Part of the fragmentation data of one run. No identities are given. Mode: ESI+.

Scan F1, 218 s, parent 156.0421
72.9373:576 73.9378:50 74.0966:195 90.9476:293 108.9587:40 113.9635:806 114.9648:64 115.9638:156 130.0628:113 131.9738:330 132.9757:39 133.9746:45 134.0121:41 156.0419:999

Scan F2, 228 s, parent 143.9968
62.9294:169 84.9597:968 97.0073:40 102.9702:173 103.9554:119 120.0233:126 120.9805:39 121.9660:999 122.0191:566 134.0123:25

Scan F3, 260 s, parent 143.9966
62.9294:178 84.9597:910 97.0076:50 102.9702:177 103.0540:49 103.9556:141 120.0235:55 120.9806:73 121.9661:999 122.0191:313 134.0123:72

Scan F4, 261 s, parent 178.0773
58.0656:30 59.9146:20 78.9906:22 87.0895:23 100.9127:25 119.0491:163 178.0775:999

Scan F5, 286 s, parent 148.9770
50.0780:376 53.0111:331 105.0335:728 105.9629:623 107.0853:999 107.9596:487 121.0288:553 121.1012:519 121.9583:446 133.1015:546 141.8724:448

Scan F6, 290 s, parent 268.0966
61.8582:42 79.2274:46 85.2572:42 170.3062:52 176.3867:45 212.1069:198 268.0962:999

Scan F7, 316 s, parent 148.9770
66.9558:535 80.9314:583 89.9501:440 90.0449:447 90.9031:682 93.0699:803 105.0334:685 105.9627:999 107.9597:986 121.0282:766 121.0748:513 121.9572:809

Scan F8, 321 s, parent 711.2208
86.1023:23 148.8790:25 207.7650:21 218.1480:24 255.1693:23 285.9702:25 298.0753:27 316.0852:122 324.0074:25 360.0737:29 370.0574:48 398.0904:999 399.0934:45 416.1009:259

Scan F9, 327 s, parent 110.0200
67.0545:23 69.0450:25 72.9373:199 77.9990:80 87.0040:999 90.9477:77 96.0093:139

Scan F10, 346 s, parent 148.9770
60.0295:202 69.9114:208 105.0337:999 105.9629:442 107.9593:368 121.0280:934 140.0149:241

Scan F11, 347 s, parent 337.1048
80.9480:65 288.2215:49 337.1020:999

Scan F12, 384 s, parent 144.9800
62.9294:200 103.9555:148 121.9660:999 144.9821:31

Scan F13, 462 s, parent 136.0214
70.9422:30 73.0991:29 88.9524:46 94.8999:125 109.0760:135 123.0323:29 136.0214:999

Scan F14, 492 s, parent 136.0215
76.9342:29 94.8998:171 104.9360:24 109.0761:262 116.9726:36 117.8430:27 118.9677:33 136.0215:999

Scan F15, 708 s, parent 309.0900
90.9764:43 121.9662:48 138.9927:27 186.9924:32 204.0188:31 210.0092:40 227.0355:134 228.0192:81 229.0142:127 251.0344:30 268.0615:999 269.0647:80 309.0877:92

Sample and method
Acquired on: Q Exactive
Preparation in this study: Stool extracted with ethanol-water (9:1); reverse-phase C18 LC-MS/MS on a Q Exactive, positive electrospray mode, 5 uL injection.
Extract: methanol-water (1:1)
Material: six sulfonamide standard mix
Method: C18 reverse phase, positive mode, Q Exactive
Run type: standard
Title: ONR Primary - Stool
Repository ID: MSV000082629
